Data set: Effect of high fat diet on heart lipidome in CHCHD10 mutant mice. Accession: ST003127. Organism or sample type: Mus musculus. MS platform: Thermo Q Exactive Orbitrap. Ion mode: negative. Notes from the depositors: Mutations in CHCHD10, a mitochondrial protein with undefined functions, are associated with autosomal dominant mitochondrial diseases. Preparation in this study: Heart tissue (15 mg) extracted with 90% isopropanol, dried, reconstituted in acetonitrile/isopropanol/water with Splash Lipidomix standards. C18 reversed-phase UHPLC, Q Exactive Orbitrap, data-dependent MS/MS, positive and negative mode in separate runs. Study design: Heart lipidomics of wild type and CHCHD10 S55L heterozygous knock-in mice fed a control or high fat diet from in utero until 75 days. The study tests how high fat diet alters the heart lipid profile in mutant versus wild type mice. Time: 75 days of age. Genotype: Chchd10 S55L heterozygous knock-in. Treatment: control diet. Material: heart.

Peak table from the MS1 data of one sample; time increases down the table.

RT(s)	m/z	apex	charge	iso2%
936	1007.5089	8.2e4	1	-
937	856.4985	1.1e5	-	-
937	362.8749	5.8e4	-	-
938	1247.7232	3.3e5	1	34
938	931.9959	1.6e5	-	-
938	748.4922	1.1e5	1	-
938	312.1717	7.5e4	-	-
938	1183.7487	7.5e4	-	-
938	907.4928	6.4e4	1	-
938	833.5545	5.4e4	-	-
939	602.4823	1.9e5	1	-
939	797.4705	7.2e4	1	-
939	473.2820	7.2e4	-	-
939	916.4654	6.3e4	-	-
939	848.4668	5.7e4	-	-
940	812.5230	5.9e5	1	16
940	776.5259	2.9e5	1	-
940	780.4792	2.8e5	1	13
940	860.5809	9.9e4	1	-
940	248.9215	9.6e4	-	-
940	1315.7115	8.6e4	1	-
940	910.4383	7.5e4	1	-
940	825.5047	7.5e4	-	-
940	880.5121	6.5e4	1	-
940	265.1473	5.5e4	-	-
940	859.4854	5.3e4	-	-
940	633.8850	4.6e4	-	-
940	842.4500	4.4e4	-	-
942	838.5188	2.6e5	-	-
942	843.5104	2.5e5	1	-
942	847.4854	2.0e5	1	-
942	837.4935	1.6e5	-	-
942	905.4823	8.6e4	1	-
942	851.5172	7.1e4	-	-
942	347.0394	6.7e4	-	-
942	962.4575	6.1e4	-	-
942	309.1705	6.0e4	-	-
942	895.4746	5.4e4	-	-
942	1558.0880	5.2e4	-	-
942	855.4652	5.2e4	-	-
942	961.4568	4.5e4	-	-
943	821.5278	2.7e5	1	-
943	898.4846	2.2e5	1	-
943	898.5523	1.7e5	1	-
943	811.4987	1.1e5	-	-
943	791.4953	9.6e4	-	-
943	950.5854	7.5e4	-	-
943	966.4633	6.5e4	-	-
943	846.4690	6.3e4	-	-
943	936.5209	5.5e4	-	-
943	784.5479	4.6e4	-	-
943	651.9502	4.4e4	-	-
943	861.5025	4.4e4	-	-
943	740.5225	4.3e4	-	-
943	932.9990	4.2e4	-	-
944	931.4941	1.8e5	1	-
944	1528.0832	1.5e5	1	93
944	892.4664	9.4e4	-	-
944	634.8812	9.4e4	1	-
944	1556.0966	8.9e4	-	-
944	820.4669	8.8e4	-	-
944	1508.0883	8.7e4	1	63
944	1535.1038	8.6e4	1	-
944	1538.0481	8.5e4	1	71
944	1544.0681	7.0e4	1	-
944	1560.0284	6.0e4	-	-
945	714.4992	2.5e5	1	-
945	914.4614	1.6e5	1	-
945	894.4703	1.0e5	-	-
945	773.4746	1.0e5	-	-
945	1517.0540	9.5e4	1	59
945	977.4959	7.0e4	-	-
945	960.4538	6.4e4	-	-
945	868.4588	5.5e4	-	-
945	689.0049	5.1e4	-	-
945	822.4688	4.7e4	-	-
945	852.5143	4.3e4	-	-
946	744.4977	4.6e5	-	-
946	860.4984	1.1e5	-	-
946	970.5774	8.5e4	-	-
946	326.1872	7.8e4	-	-
946	1571.0586	4.9e4	-	-
946	812.4876	4.7e4	-	-
946	900.4874	4.7e4	-	-
946	725.4769	4.6e4	-	-
946	649.9534	4.5e4	-	-
947	902.5916	5.3e5	1	14
947	858.5112	5.0e5	-	-
947	868.5312	2.3e5	-	-
947	1548.0735	1.5e5	1	80
947	926.4978	9.9e4	-	-
947	872.4520	9.1e4	-	-
947	873.4577	9.0e4	-	-
947	1537.0395	8.5e4	-	-
947	795.5583	7.9e4	1	-
947	1557.0929	6.2e4	-	-
947	806.4964	5.8e4	-	-
949	1221.7457	3.6e5	1	27
949	909.5085	3.0e5	1	-
949	903.4917	1.6e5	1	-
